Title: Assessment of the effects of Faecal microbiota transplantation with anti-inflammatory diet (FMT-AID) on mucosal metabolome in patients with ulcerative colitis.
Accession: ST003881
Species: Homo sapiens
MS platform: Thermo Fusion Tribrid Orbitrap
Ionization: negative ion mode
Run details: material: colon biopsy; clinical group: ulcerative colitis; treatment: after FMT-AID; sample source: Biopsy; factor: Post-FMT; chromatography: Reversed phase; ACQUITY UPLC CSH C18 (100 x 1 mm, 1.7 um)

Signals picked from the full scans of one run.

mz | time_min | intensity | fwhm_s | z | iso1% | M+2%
178.977 | 10.79 | 9.4e3 | 25 | - | - | -
279.233 | 10.79 | 8.1e3 | 30 | - | - | -
408.252 | 10.82 | 5.2e4 | 7 | - | - | -
779.565 | 10.82 | 4.4e4 | 87 | - | - | -
173.539 | 10.82 | 4.2e4 | 21 | - | - | -
554.479 | 10.82 | 2.9e4 | 28 | 1 | 35 | -
427.216 | 10.82 | 2.7e4 | 130 | - | - | -
776.562 | 10.82 | 1.9e4 | 101 | - | - | -
724.530 | 10.82 | 1.7e4 | 73 | - | - | -
327.291 | 10.82 | 1.6e4 | 25 | - | - | -
376.234 | 10.82 | 1.3e4 | 98 | - | - | -
749.583 | 10.82 | 1.2e4 | 23 | - | - | -
768.547 | 10.82 | 9.7e3 | 23 | - | - | -
612.331 | 10.85 | 4.6e4 | 7 | - | - | -
299.223 | 10.85 | 4.4e4 | 18 | - | - | -
255.233 | 10.85 | 2.0e4 | 36 | - | - | -
656.319 | 10.85 | 1.4e4 | 11 | - | - | -
456.973 | 10.85 | 9.3e3 | 9 | - | - | -
711.423 | 10.88 | 9.0e4 | 9 | 1 | 46 | -
529.281 | 10.88 | 8.1e4 | 7 | 1 | 31 | -
632.319 | 10.88 | 6.2e4 | 9 | - | - | -
333.221 | 10.88 | 5.1e4 | 11 | - | - | -
554.302 | 10.88 | 3.1e4 | 9 | - | - | -
367.247 | 10.91 | 3.1e4 | 9 | - | - | -
458.268 | 10.91 | 2.5e4 | 9 | - | - | -
569.270 | 10.91 | 1.7e4 | 21 | - | - | -
335.236 | 10.91 | 1.7e4 | 7 | - | - | -
335.218 | 10.91 | 1.6e4 | 9 | - | - | -
147.030 | 10.91 | 1.1e4 | 55 | - | - | -
544.266 | 10.94 | 4.2e4 | 11 | - | - | -
319.192 | 10.94 | 2.1e4 | 18 | - | - | -
379.269 | 10.94 | 1.1e4 | 36 | - | - | -
701.514 | 10.94 | 8.8e3 | 20 | - | - | -
194.046 | 10.94 | 8.3e3 | 18 | - | - | -
138.056 | 10.94 | 8.2e3 | 18 | - | - | -
167.035 | 10.94 | 7.3e3 | 18 | - | - | -
489.286 | 10.97 | 4.0e4 | 20 | 1 | 33 | -
727.418 | 10.97 | 2.4e4 | 11 | - | - | -
771.519 | 10.97 | 1.3e4 | 64 | - | - | -
277.181 | 10.97 | 1.2e4 | 9 | - | - | -
136.892 | 10.97 | 1.0e4 | 18 | - | - | -
399.185 | 10.97 | 9.7e3 | 34 | - | - | -
415.216 | 10.97 | 8.7e3 | 20 | - | - | -
438.271 | 10.97 | 8.1e3 | 11 | - | - | -
311.186 | 10.97 | 7.7e3 | 7 | - | - | -
375.231 | 11.00 | 6.0e4 | 112 | - | - | -
415.226 | 11.00 | 5.0e4 | 128 | 1 | 24 | -
423.252 | 11.00 | 4.1e4 | 128 | 1 | 24 | -
421.227 | 11.00 | 3.4e4 | 117 | - | - | -
470.198 | 11.00 | 3.4e4 | 20 | - | - | -
341.207 | 11.00 | 3.1e4 | 126 | - | - | -
367.231 | 11.00 | 2.4e4 | 100 | - | - | -
299.160 | 11.00 | 2.3e4 | 128 | - | - | -
447.252 | 11.00 | 2.0e4 | 123 | - | - | -
433.272 | 11.00 | 1.7e4 | 100 | - | - | -
325.250 | 11.00 | 1.5e4 | 80 | - | - | -
300.152 | 11.00 | 1.4e4 | 135 | - | - | -
130.928 | 11.00 | 1.4e4 | 9 | - | - | -
384.255 | 11.00 | 9.9e3 | 18 | - | - | -
102.938 | 11.00 | 9.3e3 | 28 | - | - | -
365.270 | 11.00 | 9.2e3 | 9 | - | - | -
333.268 | 11.00 | 8.1e3 | 30 | - | - | -
434.268 | 11.03 | 8.5e4 | 9 | 1 | 19 | -
449.268 | 11.03 | 7.7e4 | 117 | - | - | -
341.196 | 11.03 | 7.6e4 | 121 | - | - | -
742.540 | 11.03 | 7.2e4 | 77 | 1 | 42 | -
766.540 | 11.03 | 6.6e4 | 82 | 1 | 51 | -
313.176 | 11.03 | 6.4e4 | 130 | - | - | -
383.190 | 11.03 | 5.6e4 | 23 | 1 | 17 | -
451.283 | 11.03 | 5.3e4 | 119 | - | - | -
614.347 | 11.03 | 4.9e4 | 7 | - | - | -
746.514 | 11.03 | 4.7e4 | 59 | - | - | -
747.566 | 11.03 | 4.7e4 | 82 | - | - | -
750.546 | 11.03 | 4.5e4 | 80 | 1 | 56 | -
700.529 | 11.03 | 3.9e4 | 48 | 1 | 42 | -
299.031 | 11.03 | 3.9e4 | 78 | - | - | -
748.530 | 11.03 | 3.4e4 | 44 | 1 | 48 | -
744.556 | 11.03 | 3.2e4 | 48 | 1 | 53 | -
311.158 | 11.03 | 3.0e4 | 37 | - | - | -
337.184 | 11.03 | 2.9e4 | 130 | - | - | -
391.298 | 11.03 | 2.5e4 | 98 | - | - | -
381.247 | 11.03 | 2.5e4 | 89 | - | - | -
435.288 | 11.03 | 2.4e4 | 110 | - | - | -
91.002 | 11.03 | 2.2e4 | 20 | - | - | -
337.206 | 11.03 | 2.1e4 | 130 | - | - | -
303.200 | 11.03 | 1.9e4 | 105 | - | - | -
789.549 | 11.03 | 1.8e4 | 119 | - | - | -
294.183 | 11.03 | 1.7e4 | 119 | - | - | -
405.278 | 11.03 | 1.6e4 | 109 | - | - | -
466.331 | 11.03 | 1.4e4 | 11 | - | - | -
395.263 | 11.03 | 1.4e4 | 75 | - | - | -
431.195 | 11.03 | 1.3e4 | 16 | - | - | -
227.129 | 11.03 | 1.0e4 | 55 | - | - | -
774.545 | 11.03 | 1.0e4 | 48 | - | - | -
412.193 | 11.03 | 8.8e3 | 18 | - | - | -
371.244 | 11.03 | 7.4e3 | 11 | - | - | -
580.495 | 11.06 | 7.1e4 | 18 | 1 | 34 | -
485.283 | 11.06 | 6.1e4 | 114 | 1 | 37 | -
257.212 | 11.06 | 5.1e4 | 9 | - | - | -
726.545 | 11.06 | 2.1e4 | 14 | - | - | -
